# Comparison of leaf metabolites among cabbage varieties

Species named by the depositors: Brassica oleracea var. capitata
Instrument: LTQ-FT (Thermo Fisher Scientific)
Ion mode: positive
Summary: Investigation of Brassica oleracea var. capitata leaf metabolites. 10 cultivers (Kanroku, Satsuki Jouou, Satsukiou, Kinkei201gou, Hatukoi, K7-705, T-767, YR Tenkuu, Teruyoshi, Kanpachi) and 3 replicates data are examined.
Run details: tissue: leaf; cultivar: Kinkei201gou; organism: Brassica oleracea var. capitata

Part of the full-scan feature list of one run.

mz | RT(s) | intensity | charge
1125.610 | 2500 | 8.2e3 | -
709.497 | 2502 | 1.4e4 | -
711.463 | 2502 | 1.1e4 | -
353.724 | 2502 | 1.1e4 | -
309.997 | 2504 | 1.8e4 | -
672.467 | 2504 | 1.4e4 | -
852.561 | 2504 | 1.3e4 | -
575.502 | 2504 | 9.0e3 | -
599.409 | 2506 | 3.3e4 | 1
713.502 | 2506 | 9.0e3 | -
266.227 | 2506 | 8.0e3 | -
780.559 | 2508 | 1.3e4 | -
338.347 | 2508 | 8.7e3 | -
358.368 | 2509 | 3.1e4 | -
339.345 | 2509 | 2.6e4 | -
735.480 | 2509 | 1.5e4 | -
1202.789 | 2509 | 1.2e4 | -
725.461 | 2509 | 1.0e4 | -
496.333 | 2511 | 2.3e4 | -
496.323 | 2511 | 2.2e4 | 1
565.350 | 2511 | 1.6e4 | -
758.496 | 2511 | 1.0e4 | -
235.187 | 2511 | 8.1e3 | -
707.449 | 2513 | 1.8e4 | -
381.035 | 2514 | 4.1e4 | 1
309.997 | 2514 | 2.4e4 | -
480.157 | 2514 | 1.8e4 | -
685.466 | 2514 | 1.2e4 | -
778.558 | 2516 | 2.3e4 | -
376.021 | 2516 | 1.5e4 | -
605.381 | 2518 | 1.5e4 | -
617.381 | 2518 | 1.4e4 | -
700.490 | 2518 | 9.1e3 | -
464.130 | 2518 | 9.1e3 | -
778.469 | 2518 | 8.9e3 | -
711.484 | 2520 | 1.1e4 | -
1139.571 | 2520 | 8.1e3 | -
308.000 | 2522 | 2.6e4 | -
640.286 | 2522 | 1.2e4 | -
709.497 | 2522 | 1.0e4 | -
610.211 | 2522 | 9.3e3 | -
315.093 | 2523 | 1.5e4 | -
851.549 | 2525 | 1.5e4 | -
198.185 | 2525 | 1.1e4 | -
235.186 | 2525 | 1.1e4 | -
380.038 | 2527 | 2.4e4 | -
224.186 | 2527 | 1.2e4 | -
1134.748 | 2527 | 1.2e4 | -
1146.756 | 2529 | 1.3e4 | -
537.150 | 2529 | 9.3e3 | -
728.509 | 2529 | 9.0e3 | -
778.524 | 2530 | 3.0e4 | -
591.366 | 2530 | 1.3e4 | -
1124.756 | 2530 | 9.4e3 | -
724.508 | 2532 | 1.0e4 | -
383.367 | 2534 | 2.3e4 | -
810.939 | 2534 | 1.4e4 | -
540.622 | 2534 | 9.1e3 | -
266.232 | 2536 | 3.5e4 | -
253.086 | 2536 | 2.1e4 | -
818.914 | 2536 | 1.9e4 | -
609.237 | 2536 | 1.4e4 | -
612.208 | 2536 | 1.3e4 | -
686.454 | 2536 | 7.5e3 | -
697.481 | 2538 | 1.9e4 | -
377.047 | 2538 | 1.3e4 | -
378.018 | 2538 | 1.3e4 | -
480.308 | 2539 | 5.0e4 | 1
1102.637 | 2539 | 1.1e4 | -
469.340 | 2539 | 8.8e3 | -
235.032 | 2539 | 8.4e3 | -
609.269 | 2541 | 3.1e4 | -
915.604 | 2541 | 1.4e4 | -
726.325 | 2541 | 1.4e4 | -
810.454 | 2541 | 1.0e4 | -
610.306 | 2541 | 9.6e3 | -
235.036 | 2543 | 5.8e4 | -
811.904 | 2545 | 8.9e3 | -
780.506 | 2547 | 9.1e3 | -
583.392 | 2549 | 1.4e4 | -
1104.707 | 2549 | 1.4e4 | -
725.458 | 2549 | 8.8e3 | -
1317.750 | 2550 | 1.3e4 | -
1101.634 | 2550 | 1.2e4 | -
1147.754 | 2550 | 1.1e4 | -
1139.572 | 2550 | 1.0e4 | -
599.503 | 2550 | 8.6e3 | -
810.956 | 2550 | 7.6e3 | -
309.997 | 2552 | 2.0e4 | -
583.434 | 2552 | 7.8e3 | -
591.366 | 2554 | 8.5e3 | -
724.458 | 2556 | 1.8e4 | -
836.538 | 2556 | 1.8e4 | -
835.519 | 2556 | 1.7e4 | -
699.459 | 2556 | 1.2e4 | -
223.518 | 2556 | 1.2e4 | -
672.468 | 2556 | 1.1e4 | -
759.483 | 2556 | 1.1e4 | -
470.357 | 2557 | 2.6e4 | -
933.636 | 2557 | 1.8e4 | -
376.021 | 2557 | 1.2e4 | -
688.490 | 2557 | 1.2e4 | -
629.193 | 2557 | 1.0e4 | -
338.342 | 2559 | 4.4e4 | -
1219.779 | 2559 | 1.7e4 | -
713.502 | 2559 | 1.3e4 | -
537.149 | 2559 | 1.3e4 | -
1124.755 | 2559 | 1.0e4 | -
685.496 | 2561 | 1.4e4 | -
810.340 | 2561 | 9.2e3 | -
540.958 | 2561 | 8.6e3 | -
711.484 | 2563 | 1.4e4 | -
834.408 | 2563 | 1.0e4 | -
641.381 | 2563 | 8.7e3 | -
1101.768 | 2563 | 8.6e3 | 1
685.507 | 2563 | 7.6e3 | -
1102.636 | 2565 | 1.1e4 | -
726.470 | 2567 | 1.1e4 | -
725.477 | 2567 | 8.9e3 | -
253.086 | 2569 | 2.1e4 | -
818.915 | 2570 | 2.1e4 | -
545.944 | 2570 | 1.2e4 | -
1119.796 | 2570 | 1.0e4 | -
932.632 | 2572 | 3.9e4 | -
224.185 | 2572 | 9.9e3 | -
540.621 | 2572 | 8.8e3 | -
338.341 | 2574 | 3.3e4 | -
729.446 | 2574 | 8.0e3 | -
522.355 | 2576 | 6.1e4 | 1
266.232 | 2576 | 3.7e4 | -
1123.718 | 2576 | 2.2e4 | -
376.021 | 2576 | 1.9e4 | -
378.018 | 2576 | 1.3e4 | -
608.266 | 2576 | 1.1e4 | -
1125.607 | 2576 | 7.8e3 | -
758.498 | 2576 | 7.8e3 | -
621.271 | 2578 | 3.9e4 | 1
235.186 | 2578 | 1.2e4 | -
833.501 | 2578 | 1.1e4 | -
714.507 | 2578 | 1.1e4 | -
725.495 | 2580 | 5.8e4 | -
621.376 | 2580 | 1.5e4 | -
592.501 | 2580 | 1.2e4 | -
556.173 | 2580 | 1.1e4 | -
810.341 | 2580 | 8.7e3 | -
599.503 | 2580 | 8.3e3 | -
381.035 | 2582 | 4.4e4 | -
345.282 | 2582 | 1.4e4 | -
712.488 | 2582 | 1.4e4 | -
353.724 | 2583 | 1.1e4 | -
1102.619 | 2583 | 1.1e4 | -
721.444 | 2583 | 1.0e4 | -
811.904 | 2583 | 9.7e3 | -
724.476 | 2583 | 8.3e3 | -
309.997 | 2585 | 2.3e4 | -
633.375 | 2585 | 1.2e4 | -
1119.768 | 2585 | 1.1e4 | -
1134.746 | 2585 | 1.0e4 | -
381.027 | 2585 | 8.7e3 | -
932.574 | 2585 | 8.1e3 | -
308.000 | 2587 | 2.9e4 | -
327.271 | 2587 | 2.0e4 | -
631.397 | 2589 | 2.4e4 | 1
683.465 | 2589 | 2.0e4 | 1
708.436 | 2589 | 1.9e4 | -
709.496 | 2589 | 1.7e4 | -
724.508 | 2589 | 1.1e4 | -
641.381 | 2589 | 1.1e4 | -
673.323 | 2591 | 1.9e4 | -
709.447 | 2591 | 1.6e4 | -
469.354 | 2593 | 3.9e4 | -
753.552 | 2593 | 2.0e4 | -
779.528 | 2593 | 1.4e4 | -
464.130 | 2593 | 8.9e3 | -
1294.762 | 2594 | 8.8e3 | -
308.000 | 2596 | 2.2e4 | -
725.438 | 2596 | 1.1e4 | -
739.509 | 2596 | 1.0e4 | -
249.206 | 2598 | 1.5e4 | -
672.468 | 2598 | 1.4e4 | -
591.498 | 2600 | 2.8e4 | -
470.357 | 2600 | 2.5e4 | -
1142.661 | 2600 | 1.1e4 | -
1317.751 | 2602 | 1.6e4 | -
1101.632 | 2602 | 1.5e4 | -
848.537 | 2602 | 1.1e4 | -
546.278 | 2602 | 1.0e4 | -
309.997 | 2604 | 2.5e4 | -
833.500 | 2604 | 1.5e4 | -
598.491 | 2604 | 1.4e4 | -
707.407 | 2604 | 1.1e4 | -
377.048 | 2604 | 9.7e3 | -
834.407 | 2604 | 9.4e3 | -
599.503 | 2604 | 9.3e3 | -
1102.773 | 2604 | 9.2e3 | -
710.484 | 2606 | 5.2e4 | -
725.466 | 2606 | 9.7e3 | -
707.449 | 2608 | 1.8e4 | -
694.452 | 2608 | 1.8e4 | -
609.269 | 2610 | 2.3e4 | -
685.496 | 2610 | 1.3e4 | -
545.944 | 2610 | 1.3e4 | -
810.939 | 2612 | 1.1e4 | -
726.471 | 2612 | 9.7e3 | -
249.206 | 2614 | 1.4e4 | -
541.616 | 2614 | 1.1e4 | -
1147.758 | 2614 | 9.9e3 | -
810.339 | 2614 | 8.8e3 | -
381.035 | 2615 | 4.1e4 | -
266.232 | 2615 | 3.4e4 | -
376.021 | 2615 | 1.9e4 | -
235.186 | 2615 | 1.4e4 | -
708.484 | 2615 | 1.3e4 | -
710.472 | 2617 | 1.6e4 | -
664.491 | 2617 | 1.2e4 | -
713.504 | 2617 | 1.1e4 | -
707.493 | 2619 | 1.6e4 | -
696.468 | 2619 | 1.5e4 | -
707.433 | 2621 | 3.7e4 | -
782.532 | 2621 | 9.4e3 | -
308.000 | 2623 | 3.3e4 | -
1293.757 | 2623 | 1.3e4 | -
546.278 | 2623 | 1.2e4 | -
673.481 | 2623 | 1.1e4 | -
810.455 | 2623 | 9.2e3 | -
782.554 | 2623 | 8.6e3 | -
1124.756 | 2625 | 1.0e4 | -
223.518 | 2625 | 1.0e4 | -
610.307 | 2625 | 9.0e3 | -
1101.618 | 2627 | 1.6e4 | -
1102.740 | 2627 | 1.0e4 | -
685.509 | 2627 | 9.7e3 | -
725.479 | 2627 | 7.6e3 | -
541.281 | 2629 | 3.9e4 | -
480.157 | 2629 | 2.2e4 | -
685.451 | 2629 | 2.0e4 | -
1118.795 | 2629 | 1.1e4 | -
1119.652 | 2631 | 1.8e4 | 1
1119.767 | 2631 | 9.9e3 | -
1123.717 | 2632 | 2.6e4 | -
380.040 | 2634 | 2.1e4 | -
754.539 | 2634 | 1.5e4 | -
309.998 | 2636 | 2.4e4 | -
727.490 | 2636 | 1.1e4 | -
1101.768 | 2636 | 1.1e4 | -
223.520 | 2636 | 1.1e4 | -
382.029 | 2638 | 3.4e4 | -
851.548 | 2638 | 1.5e4 | -
1102.628 | 2638 | 1.4e4 | -
775.521 | 2638 | 1.2e4 | -
463.130 | 2640 | 2.7e4 | -
699.459 | 2640 | 1.4e4 | -
713.503 | 2640 | 1.2e4 | -
712.519 | 2640 | 1.0e4 | -
379.048 | 2640 | 9.1e3 | -
612.288 | 2640 | 8.5e3 | -
1118.764 | 2642 | 1.8e4 | -
376.021 | 2642 | 1.7e4 | -
378.018 | 2642 | 1.5e4 | -
955.648 | 2642 | 1.3e4 | -
1019.750 | 2642 | 1.1e4 | -
684.468 | 2642 | 1.0e4 | -
376.051 | 2642 | 1.0e4 | -
610.211 | 2642 | 7.6e3 | -
1279.208 | 2644 | 1.3e4 | -
739.511 | 2644 | 9.8e3 | -
702.214 | 2644 | 9.4e3 | -
782.570 | 2645 | 4.5e4 | -
613.472 | 2645 | 1.5e4 | -
1104.705 | 2645 | 1.4e4 | -
1139.699 | 2645 | 9.1e3 | -
709.510 | 2645 | 8.9e3 | -
595.472 | 2647 | 3.4e4 | -
1142.656 | 2647 | 9.3e3 | -
938.593 | 2649 | 3.5e4 | 1
1121.733 | 2649 | 1.8e4 | -
707.407 | 2649 | 7.8e3 | -
253.086 | 2651 | 1.5e4 | -
954.669 | 2651 | 1.4e4 | -
1279.712 | 2651 | 9.0e3 | -
956.622 | 2653 | 5.0e4 | 1
783.574 | 2653 | 2.4e4 | -
775.497 | 2653 | 1.7e4 | -
376.021 | 2653 | 1.6e4 | -
632.401 | 2653 | 7.7e3 | -
671.464 | 2655 | 3.3e4 | -
309.998 | 2655 | 2.2e4 | -
1317.751 | 2655 | 1.6e4 | -
353.724 | 2655 | 1.2e4 | -
641.381 | 2655 | 1.0e4 | -
664.490 | 2655 | 9.2e3 | -
714.508 | 2655 | 7.6e3 | -
954.558 | 2656 | 4.1e4 | 1
613.459 | 2656 | 3.0e4 | 1
266.232 | 2656 | 2.4e4 | -
654.509 | 2656 | 2.1e4 | -
718.547 | 2656 | 1.3e4 | -
700.490 | 2656 | 1.0e4 | -
1120.660 | 2656 | 7.7e3 | -
685.467 | 2658 | 1.5e4 | -
1134.746 | 2658 | 1.4e4 | -
1125.611 | 2658 | 1.2e4 | -
937.567 | 2658 | 1.2e4 | -
776.496 | 2658 | 1.2e4 | -
959.571 | 2660 | 2.2e4 | -
1102.619 | 2660 | 1.2e4 | 1
596.476 | 2662 | 1.9e4 | -
235.186 | 2662 | 1.1e4 | -
249.206 | 2664 | 1.3e4 | -
537.150 | 2664 | 1.1e4 | -
613.494 | 2666 | 2.3e4 | -
777.543 | 2666 | 2.0e4 | -
345.282 | 2666 | 1.1e4 | -
699.460 | 2666 | 9.0e3 | -
776.524 | 2668 | 1.3e4 | -
726.326 | 2668 | 1.0e4 | -
708.449 | 2668 | 9.1e3 | -
693.449 | 2669 | 4.2e4 | -
266.232 | 2669 | 2.8e4 | -
327.271 | 2669 | 2.2e4 | -
338.342 | 2669 | 1.1e4 | -
468.441 | 2671 | 3.5e4 | -
378.018 | 2671 | 1.5e4 | -
802.559 | 2671 | 1.1e4 | -
684.468 | 2671 | 9.1e3 | -
612.289 | 2671 | 8.3e3 | -
1123.718 | 2673 | 2.5e4 | 1
738.507 | 2673 | 2.1e4 | -
613.472 | 2673 | 1.5e4 | -
757.527 | 2673 | 9.5e3 | -
716.526 | 2673 | 8.7e3 | -
848.539 | 2673 | 8.5e3 | -
701.474 | 2673 | 8.4e3 | -
1120.652 | 2673 | 7.8e3 | -
1118.649 | 2675 | 2.5e4 | -
1119.768 | 2675 | 1.6e4 | -
380.038 | 2677 | 2.4e4 | 1
1495.784 | 2677 | 2.2e4 | -
711.482 | 2677 | 1.3e4 | -
309.997 | 2679 | 2.6e4 | -
480.157 | 2679 | 2.2e4 | -
782.530 | 2679 | 1.2e4 | -
955.674 | 2679 | 7.7e3 | -
266.232 | 2681 | 2.3e4 | -
469.353 | 2682 | 3.7e4 | -
958.647 | 2682 | 1.6e4 | 1
826.560 | 2682 | 1.4e4 | -
702.212 | 2682 | 1.3e4 | -
712.488 | 2682 | 1.2e4 | -
937.568 | 2682 | 1.1e4 | -
640.286 | 2682 | 8.7e3 | -
610.306 | 2684 | 1.1e4 | -
776.523 | 2684 | 9.8e3 | -
266.232 | 2686 | 3.1e4 | -
308.000 | 2686 | 3.1e4 | -
541.281 | 2686 | 2.8e4 | -
641.271 | 2686 | 1.4e4 | -
1020.754 | 2686 | 1.2e4 | -
1293.754 | 2686 | 1.1e4 | -
708.453 | 2686 | 8.0e3 | -
378.049 | 2686 | 7.9e3 | -
686.455 | 2686 | 7.5e3 | -
464.130 | 2688 | 9.9e3 | -
695.465 | 2692 | 3.1e4 | -
236.182 | 2692 | 2.3e4 | -
617.381 | 2692 | 1.4e4 | -
700.491 | 2692 | 9.8e3 | -
1125.729 | 2692 | 9.2e3 | -
609.269 | 2694 | 2.7e4 | -
249.206 | 2694 | 1.5e4 | -
716.534 | 2694 | 1.4e4 | -
621.271 | 2694 | 1.2e4 | -
655.397 | 2694 | 1.1e4 | -
327.271 | 2696 | 2.2e4 | -
309.997 | 2696 | 2.2e4 | -
253.086 | 2696 | 1.5e4 | -
1120.640 | 2696 | 8.2e3 | -
617.514 | 2697 | 1.9e4 | -
718.573 | 2697 | 1.1e4 | -
1118.793 | 2697 | 1.1e4 | -
308.000 | 2699 | 2.8e4 | -
847.534 | 2699 | 1.6e4 | -
756.521 | 2699 | 1.0e4 | -
470.357 | 2701 | 2.3e4 | -
833.501 | 2701 | 1.6e4 | -
556.173 | 2701 | 1.4e4 | -
629.194 | 2701 | 1.1e4 | -
833.472 | 2703 | 1.3e4 | -
540.594 | 2703 | 1.1e4 | -
810.455 | 2703 | 9.0e3 | -
1279.206 | 2705 | 9.5e3 | -
685.466 | 2705 | 9.3e3 | -
266.232 | 2707 | 2.4e4 | -
537.149 | 2707 | 1.8e4 | -
687.486 | 2707 | 1.3e4 | -
223.520 | 2707 | 1.2e4 | -
711.466 | 2707 | 9.0e3 | -
997.766 | 2707 | 8.9e3 | -
716.553 | 2707 | 8.8e3 | -
617.381 | 2709 | 1.2e4 | -
